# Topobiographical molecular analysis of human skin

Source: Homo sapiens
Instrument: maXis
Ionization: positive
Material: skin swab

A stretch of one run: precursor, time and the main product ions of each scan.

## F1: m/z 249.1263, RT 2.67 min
Abundant (40-100%): 115.056, 116.061, 159.079, 173.062, 189.089, 193.088, 209.115, 219.097, 231.102, 247.137

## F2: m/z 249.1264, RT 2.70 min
Abundant (40-100%): 115.054, 116.063, 128.061, 141.072, 157.066, 187.075, 231.102 | Less abundant (10-40%): 127.056, 145.065, 159.077

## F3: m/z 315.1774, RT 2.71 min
Abundant (40-100%): 279.138 | Less abundant (10-40%): 105.035, 107.048, 149.059, 211.074, 212.079, 225.091, 241.085, 280.140, 297.145

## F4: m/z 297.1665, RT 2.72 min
Abundant (40-100%): 211.076, 239.090, 257.246, 279.138 | Less abundant (10-40%): 131.049, 225.090, 226.098, 237.089, 253.124, 275.258

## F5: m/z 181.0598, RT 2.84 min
Abundant (40-100%): 105.067, 109.101, 110.035, 117.058, 126.065, 137.092, 138.031, 139.019, 139.080, 153.053

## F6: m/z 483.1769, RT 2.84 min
Abundant (40-100%): 181.050 | Less abundant (10-40%): 153.052, 182.061, 199.059, 231.063, 283.079, 341.133, 343.107 | Low abundance (0-10%): 97.062, 137.058

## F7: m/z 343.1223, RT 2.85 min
Abundant (40-100%): 181.050 | Less abundant (10-40%): 163.076, 325.090 | Low abundance (0-10%): 97.028, 105.033, 140.045, 154.059, 182.054, 199.059, 297.193

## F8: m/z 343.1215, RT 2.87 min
Abundant (40-100%): 163.076, 181.049 | Less abundant (10-40%): 105.033, 182.054, 199.059, 325.091, 341.261 | Low abundance (0-10%): 153.054, 205.132, 341.188

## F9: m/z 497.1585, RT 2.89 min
Abundant (40-100%): 181.050 | Less abundant (10-40%): 93.034, 123.043, 140.048, 182.051, 325.092, 343.101 | Low abundance (0-10%): 145.065, 171.067, 283.094

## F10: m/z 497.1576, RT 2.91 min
Abundant (40-100%): 181.049 | Less abundant (10-40%): 199.059, 325.093, 337.109, 343.104 | Low abundance (0-10%): 140.047, 153.056, 182.054, 344.102, 495.184

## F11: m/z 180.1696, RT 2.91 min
Abundant (40-100%): 107.070, 163.132 | Less abundant (10-40%): 101.095, 108.076, 145.120, 153.053, 154.075 | Low abundance (0-10%): 97.967, 126.047, 141.066

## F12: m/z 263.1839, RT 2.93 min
Abundant (40-100%): 182.106, 227.164 | Less abundant (10-40%): 126.042 | Low abundance (0-10%): 109.101, 129.000, 145.016, 163.027, 175.066, 219.087, 235.061

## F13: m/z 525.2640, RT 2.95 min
Abundant (40-100%): 137.060, 163.075, 327.159 | Less abundant (10-40%): 133.064, 181.050, 295.134, 328.164, 343.101, 345.168, 365.137

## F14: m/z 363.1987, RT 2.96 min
Abundant (40-100%): 137.059, 163.075 | Less abundant (10-40%): 103.054, 122.036, 131.049, 138.062, 151.075, 282.095, 295.133, 327.160

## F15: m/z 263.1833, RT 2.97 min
Abundant (40-100%): 182.107, 227.127, 227.163, 245.139 | Less abundant (10-40%): 125.096, 209.153, 210.154, 232.040, 235.065, 261.135

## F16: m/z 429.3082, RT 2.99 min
Abundant (40-100%): 267.157 | Less abundant (10-40%): 268.161, 415.239 | Low abundance (0-10%): 147.105, 149.099, 172.975, 219.057, 228.073, 339.230, 409.225

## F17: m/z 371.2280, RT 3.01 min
Abundant (40-100%): 133.101, 137.095, 191.144, 209.152 | Less abundant (10-40%): 134.104, 149.132, 173.132, 192.147, 210.159, 369.222

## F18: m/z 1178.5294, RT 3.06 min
Abundant (40-100%): 598.246, 603.206 | Less abundant (10-40%): 205.086, 235.096, 265.108, 401.159, 419.170, 599.255, 604.210 | Low abundance (0-10%): 217.084

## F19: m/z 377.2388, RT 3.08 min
Abundant (40-100%): 171.101, 189.112 | Less abundant (10-40%): 125.096, 248.140 | Low abundance (0-10%): 107.083, 150.065, 172.105, 179.073, 187.121, 190.116

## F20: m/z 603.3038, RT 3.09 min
Abundant (40-100%): 245.070, 415.164 | Less abundant (10-40%): 209.049, 227.058, 246.071, 263.081, 416.166, 433.176 | Low abundance (0-10%): 171.031, 417.171

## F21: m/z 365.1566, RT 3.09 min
Abundant (40-100%): 120.082, 131.047, 206.107, 256.106, 259.096, 331.146, 346.146, 347.230, 362.696, 363.174

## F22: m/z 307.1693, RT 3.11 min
Abundant (40-100%): 125.065, 199.061, 207.081, 220.082, 259.086, 265.097, 270.117, 271.134, 288.890, 305.136

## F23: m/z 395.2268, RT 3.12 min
Abundant (40-100%): 95.051, 133.080, 185.074, 192.116, 303.174, 313.064, 341.688, 375.190, 389.162, 393.181

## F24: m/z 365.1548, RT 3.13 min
Abundant (40-100%): 132.979, 133.087, 170.059, 199.092, 245.113, 253.022, 291.118, 303.140, 307.156, 363.122

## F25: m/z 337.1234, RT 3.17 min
Abundant (40-100%): 335.182 | Less abundant (10-40%): 155.086, 178.999, 182.052, 194.130, 217.958, 235.049, 311.188, 319.126, 335.151

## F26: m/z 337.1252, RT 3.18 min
Abundant (40-100%): 121.069, 127.076, 220.743, 247.096, 259.089, 283.148, 284.157, 301.167, 302.187, 331.269

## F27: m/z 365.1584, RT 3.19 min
Abundant (40-100%): 123.045, 168.071, 180.046, 206.087, 243.066, 258.114, 277.101, 309.189, 326.876, 333.102

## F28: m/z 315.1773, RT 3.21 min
Abundant (40-100%): 107.049, 133.065 | Less abundant (10-40%): 108.051, 134.070, 149.059, 150.064, 177.092, 191.107, 237.089, 295.136

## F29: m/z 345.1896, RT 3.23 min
Abundant (40-100%): 105.034, 137.060, 163.075 | Less abundant (10-40%): 122.036, 133.064, 138.063, 164.078, 181.054, 263.110, 325.091

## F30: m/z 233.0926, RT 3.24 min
Abundant (40-100%): 119.086, 125.098, 142.050, 156.073, 157.082, 173.081, 193.081, 197.016, 197.108, 217.105

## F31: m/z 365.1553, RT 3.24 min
Abundant (40-100%): 103.055, 122.040, 137.056, 163.075, 185.114, 202.020, 258.085, 363.179 | Less abundant (10-40%): 119.047, 167.062

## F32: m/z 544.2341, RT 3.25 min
Abundant (40-100%): 181.050 | Less abundant (10-40%): 185.081, 199.063, 337.105, 343.102 | Low abundance (0-10%): 153.056, 182.051, 325.094, 343.027, 344.107

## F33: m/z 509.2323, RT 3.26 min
Abundant (40-100%): 181.050 | Less abundant (10-40%): 182.052, 199.060, 233.078, 325.092, 343.104 | Low abundance (0-10%): 95.051, 105.036, 153.056, 296.046

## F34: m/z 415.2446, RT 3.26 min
Abundant (40-100%): 233.079 | Less abundant (10-40%): 177.111, 205.133, 234.082 | Low abundance (0-10%): 155.099, 181.045, 185.077, 285.162, 287.173, 391.181

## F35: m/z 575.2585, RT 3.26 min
Abundant (40-100%): 365.136 | Less abundant (10-40%): 105.032, 215.018, 233.078, 365.196, 366.142, 381.047 | Low abundance (0-10%): 467.657, 471.664, 475.228

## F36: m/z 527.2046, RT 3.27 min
Abundant (40-100%): 181.049 | Less abundant (10-40%): 153.055, 182.053, 185.080, 199.062, 325.092, 343.104 | Low abundance (0-10%): 125.062, 186.086, 207.100

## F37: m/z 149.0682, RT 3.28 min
Abundant (40-100%): 105.033 | Less abundant (10-40%): 106.038, 107.047, 130.011, 132.025, 133.048, 145.075

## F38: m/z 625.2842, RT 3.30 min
Abundant (40-100%): 181.051, 265.142 | Less abundant (10-40%): 155.069, 247.134, 266.148, 325.194, 343.103, 344.108, 365.138, 598.222

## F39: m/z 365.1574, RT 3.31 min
Abundant (40-100%): 98.977, 127.112, 243.102, 251.125, 305.158, 309.160, 325.003, 332.087, 347.185, 363.174

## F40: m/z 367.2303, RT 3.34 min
Abundant (40-100%): 365.136 | Less abundant (10-40%): 251.124, 291.153, 309.167, 365.196 | Low abundance (0-10%): 123.081, 183.138, 237.114, 276.100, 323.127

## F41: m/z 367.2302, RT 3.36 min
Abundant (40-100%): 251.125, 365.136 | Less abundant (10-40%): 291.159, 309.167, 365.194 | Low abundance (0-10%): 126.101, 168.075, 211.070, 221.116, 342.225

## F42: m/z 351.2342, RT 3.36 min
Abundant (40-100%): 218.137, 220.885, 293.136, 305.046, 333.209 | Less abundant (10-40%): 138.059, 178.120, 189.121, 197.041, 231.935

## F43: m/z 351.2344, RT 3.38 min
Abundant (40-100%): 107.086, 114.057, 139.993, 147.117, 151.103, 162.074, 333.204, 349.153, 349.198, 349.237

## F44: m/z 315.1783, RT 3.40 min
Abundant (40-100%): 279.138 | Less abundant (10-40%): 105.033, 107.046, 149.060, 211.078, 225.091, 237.090, 241.090, 280.141, 297.151

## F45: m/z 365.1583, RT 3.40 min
Abundant (40-100%): 145.101, 251.124, 309.199, 311.106, 363.191 | Less abundant (10-40%): 123.078, 165.100, 211.129, 228.166, 245.056

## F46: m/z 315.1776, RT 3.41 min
Abundant (40-100%): 279.138 | Less abundant (10-40%): 105.033, 149.059, 211.072, 212.077, 225.088, 237.093, 241.085, 280.141, 297.150

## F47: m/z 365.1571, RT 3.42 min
Abundant (40-100%): 110.938, 139.105, 243.100, 251.122, 265.140, 267.047, 305.137, 322.111, 363.181, 363.218

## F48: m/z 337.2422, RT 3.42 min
Abundant (40-100%): 122.037, 159.072, 168.071, 177.091, 238.036, 292.171, 335.185 | Less abundant (10-40%): 115.002, 191.144, 335.239

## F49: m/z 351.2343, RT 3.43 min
Abundant (40-100%): 91.052, 125.134, 235.094, 293.134, 307.149, 315.178, 334.176, 349.197 | Less abundant (10-40%): 171.124, 194.063

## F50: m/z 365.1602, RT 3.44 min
Abundant (40-100%): 109.066, 167.075, 231.061, 235.125, 238.018, 247.105, 251.123, 309.169, 363.178, 363.212

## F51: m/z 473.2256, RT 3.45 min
Abundant (40-100%): 107.049, 129.079, 230.025, 239.994, 248.072, 268.169, 278.151, 348.086, 360.019, 471.196

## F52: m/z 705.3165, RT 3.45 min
Abundant (40-100%): 181.049, 343.102 | Less abundant (10-40%): 182.053, 365.132 | Low abundance (0-10%): 138.030, 183.058, 199.061, 307.077, 325.092, 327.156

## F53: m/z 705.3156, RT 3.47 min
Abundant (40-100%): 181.049, 343.101 | Less abundant (10-40%): 163.085, 182.050, 199.058, 327.162, 344.105, 365.133, 367.210 | Low abundance (0-10%): 135.044

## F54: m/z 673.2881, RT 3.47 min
Abundant (40-100%): 181.050, 343.101 | Less abundant (10-40%): 182.051, 199.060, 331.151, 344.108 | Low abundance (0-10%): 140.044, 153.054, 327.093, 421.159

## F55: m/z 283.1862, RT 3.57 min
Abundant (40-100%): 107.049, 189.127 | Less abundant (10-40%): 108.051, 133.066 | Low abundance (0-10%): 105.071, 147.079, 148.082, 190.131, 212.083, 281.139

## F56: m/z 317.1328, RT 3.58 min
Abundant (40-100%): 149.059 | Less abundant (10-40%): 97.020, 150.065, 203.044, 250.124, 251.090, 260.102, 281.137, 291.045, 315.173

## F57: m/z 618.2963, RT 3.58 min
Abundant (40-100%): 140.959, 177.060, 209.109, 365.127, 386.179, 389.919, 399.219, 463.529, 578.417, 615.802

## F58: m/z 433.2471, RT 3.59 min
Abundant (40-100%): 307.170 | Less abundant (10-40%): 107.048, 187.112, 188.110, 308.172, 309.175, 349.179, 350.183, 361.178 | Low abundance (0-10%): 173.098

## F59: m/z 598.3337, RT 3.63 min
Abundant (40-100%): 125.000, 184.074 | Less abundant (10-40%): 107.086, 126.099, 157.106, 205.110, 388.167, 417.155, 575.591, 579.341

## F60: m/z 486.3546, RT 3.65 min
Abundant (40-100%): 129.096, 139.077, 147.101, 175.094, 191.146, 192.132, 217.061, 221.119, 446.667, 469.296

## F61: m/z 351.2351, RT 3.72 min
Abundant (40-100%): 349.199 | Less abundant (10-40%): 130.061, 183.103, 216.943, 263.093, 286.079, 297.074, 302.116, 315.195, 333.201

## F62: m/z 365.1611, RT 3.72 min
Abundant (40-100%): 195.099 | Less abundant (10-40%): 110.037, 180.064, 217.143, 236.141, 329.184, 363.205 | Low abundance (0-10%): 124.042, 143.111, 171.100

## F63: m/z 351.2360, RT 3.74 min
Abundant (40-100%): 349.198 | Less abundant (10-40%): 129.970, 151.099, 207.038, 210.079, 263.128, 298.096, 333.235, 348.238, 349.160

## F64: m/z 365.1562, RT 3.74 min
Abundant (40-100%): 181.050, 195.098, 225.106, 267.159, 309.192, 363.178 | Less abundant (10-40%): 167.075, 181.082, 250.083, 252.087

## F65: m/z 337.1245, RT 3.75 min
Abundant (40-100%): 111.079, 159.114, 200.137, 233.139, 253.155, 255.212, 298.996, 299.086, 335.184, 335.217

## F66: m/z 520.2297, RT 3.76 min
Abundant (40-100%): 188.105, 217.084, 247.941, 265.050, 289.807, 293.102, 427.096, 449.171, 449.314, 503.518

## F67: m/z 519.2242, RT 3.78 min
Abundant (40-100%): 121.064, 203.041, 254.102, 283.117, 303.039, 312.198, 338.915, 347.656, 420.139, 439.111

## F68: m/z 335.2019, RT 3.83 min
Abundant (40-100%): 115.076, 147.118, 150.064, 175.079, 219.101, 241.123, 263.063, 333.150, 333.202, 333.324

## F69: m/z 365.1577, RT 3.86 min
Abundant (40-100%): 219.095, 363.177, 363.210 | Less abundant (10-40%): 163.062, 171.099, 209.083, 240.130, 243.096, 304.165, 362.271

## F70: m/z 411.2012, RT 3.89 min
Abundant (40-100%): 217.083 | Less abundant (10-40%): 218.086 | Low abundance (0-10%): 105.031, 219.092, 223.080, 251.166, 375.239, 385.114, 394.269, 409.257

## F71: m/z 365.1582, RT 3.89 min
Abundant (40-100%): 165.135, 171.126, 183.135, 211.077, 221.160, 225.098, 243.093, 291.149, 305.248, 363.173

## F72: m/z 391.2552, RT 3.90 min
Abundant (40-100%): 373.223 | Less abundant (10-40%): 129.089, 213.113, 227.124, 231.122, 245.142, 355.210, 374.225 | Low abundance (0-10%): 95.089, 171.102

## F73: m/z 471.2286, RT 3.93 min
Abundant (40-100%): 309.148 | Less abundant (10-40%): 121.103, 137.062, 147.039, 161.059, 261.108, 310.154, 311.157 | Low abundance (0-10%): 221.092, 233.090

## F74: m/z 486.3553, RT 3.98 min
Abundant (40-100%): 103.075, 147.103 | Less abundant (10-40%): 119.051, 134.091, 155.094, 159.116, 194.072, 261.103, 287.149, 309.175

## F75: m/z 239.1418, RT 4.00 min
Abundant (40-100%): 105.033, 163.076 | Less abundant (10-40%): 164.078 | Low abundance (0-10%): 106.037

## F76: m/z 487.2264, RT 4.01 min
Abundant (40-100%): 325.143 | Less abundant (10-40%): 107.047, 153.050, 261.109, 326.151 | Low abundance (0-10%): 97.109, 145.061, 149.063, 178.068, 263.053

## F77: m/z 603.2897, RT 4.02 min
Abundant (40-100%): 365.135, 366.139 | Less abundant (10-40%): 261.109 | Low abundance (0-10%): 161.093, 181.106, 247.127, 309.172, 311.052, 324.705, 396.115

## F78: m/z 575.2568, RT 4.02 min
Abundant (40-100%): 337.105 | Less abundant (10-40%): 261.111, 338.107 | Low abundance (0-10%): 145.104, 154.120, 225.080, 262.113, 485.328, 569.359, 573.332

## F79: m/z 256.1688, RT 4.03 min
Abundant (40-100%): 163.076 | Less abundant (10-40%): 105.033, 164.080 | Low abundance (0-10%): 91.054, 125.098, 131.104, 139.110, 222.101, 238.242

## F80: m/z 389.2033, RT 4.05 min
Abundant (40-100%): 155.072 | Less abundant (10-40%): 94.080, 217.113, 236.077, 261.132, 284.259, 290.996, 312.031, 345.156, 352.216

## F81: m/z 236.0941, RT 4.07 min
Abundant (40-100%): 163.075 | Less abundant (10-40%): 105.033, 117.091, 155.071, 214.085 | Low abundance (0-10%): 100.990, 127.075, 139.007, 163.030, 217.104

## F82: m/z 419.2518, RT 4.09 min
Abundant (40-100%): 227.127, 401.216 | Less abundant (10-40%): 213.112, 228.131, 231.123, 245.139, 383.208, 402.220 | Low abundance (0-10%): 246.140, 384.210

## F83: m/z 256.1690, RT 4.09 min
Abundant (40-100%): 163.076 | Less abundant (10-40%): 105.033, 117.091, 164.078 | Low abundance (0-10%): 118.095, 239.126

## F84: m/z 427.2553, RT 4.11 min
Abundant (40-100%): 111.080, 113.059, 147.050, 182.058, 227.128, 252.145, 261.114, 323.088, 327.074, 353.193

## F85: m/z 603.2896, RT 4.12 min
Abundant (40-100%): 365.138 | Less abundant (10-40%): 155.073, 201.122, 261.108, 262.113, 366.139 | Low abundance (0-10%): 135.083, 275.875, 352.432, 375.891

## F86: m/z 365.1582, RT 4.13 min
Abundant (40-100%): 107.082, 113.097, 139.993, 151.096, 166.082, 167.075, 203.132, 327.262, 331.121, 347.182

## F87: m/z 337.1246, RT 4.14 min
Abundant (40-100%): 137.061, 169.083, 257.986, 279.114, 297.167, 330.130, 334.210, 334.879, 335.190, 335.219

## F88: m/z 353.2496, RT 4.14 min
Abundant (40-100%): 351.212 | Less abundant (10-40%): 119.082, 137.098, 157.106, 163.115, 213.098, 248.125, 259.182, 311.139, 317.166

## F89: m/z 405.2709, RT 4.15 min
Abundant (40-100%): 245.138, 387.237 | Less abundant (10-40%): 171.103, 217.143, 227.127, 369.226, 388.244 | Low abundance (0-10%): 97.101, 189.112, 370.234

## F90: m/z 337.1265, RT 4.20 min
Abundant (40-100%): 165.092, 189.126, 194.992, 230.119, 249.097, 267.154, 296.047, 303.164, 311.059, 335.219

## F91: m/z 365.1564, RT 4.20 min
Abundant (40-100%): 144.958, 162.066, 175.063, 241.163, 243.103, 265.147, 267.151, 277.230, 336.110, 363.218

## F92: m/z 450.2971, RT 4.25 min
Abundant (40-100%): 227.126, 245.138, 415.232 | Less abundant (10-40%): 125.095, 171.104, 397.219, 416.233 | Low abundance (0-10%): 107.084, 186.071, 246.139

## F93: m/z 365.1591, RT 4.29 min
Abundant (40-100%): 93.043, 267.115, 285.275, 363.180 | Less abundant (10-40%): 147.050, 209.097, 288.137, 327.253, 330.234, 356.167

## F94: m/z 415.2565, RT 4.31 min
Abundant (40-100%): 171.101, 227.129, 397.219, 413.262 | Less abundant (10-40%): 125.097, 167.072, 172.104, 189.112, 228.131, 398.231

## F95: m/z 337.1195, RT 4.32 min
Abundant (40-100%): 145.087, 151.106, 179.065, 204.088, 236.092, 237.095, 241.129, 330.675, 335.183, 335.229

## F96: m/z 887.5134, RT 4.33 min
Abundant (40-100%): 455.225 | Less abundant (10-40%): 153.090, 456.232 | Low abundance (0-10%): 125.060, 211.091, 271.168, 415.239, 457.211, 472.195, 473.262

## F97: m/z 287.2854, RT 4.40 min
Abundant (40-100%): 226.217 | Less abundant (10-40%): 227.219, 270.242 | Low abundance (0-10%): 105.107, 111.043, 111.081, 117.113, 153.023, 173.124, 285.277

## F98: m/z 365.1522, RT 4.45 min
Abundant (40-100%): 109.068, 155.102, 194.085, 207.098, 221.154, 285.111, 285.283, 342.070, 349.156, 363.185

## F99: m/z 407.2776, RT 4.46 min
Abundant (40-100%): 131.086, 139.051, 163.050, 279.220, 364.212, 371.303, 391.224 | Less abundant (10-40%): 118.071, 123.083, 371.245

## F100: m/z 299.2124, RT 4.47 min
Abundant (40-100%): 266.247 | Less abundant (10-40%): 236.238, 257.247, 284.260 | Low abundance (0-10%): 106.066, 183.174, 210.062, 234.217, 249.216, 258.255
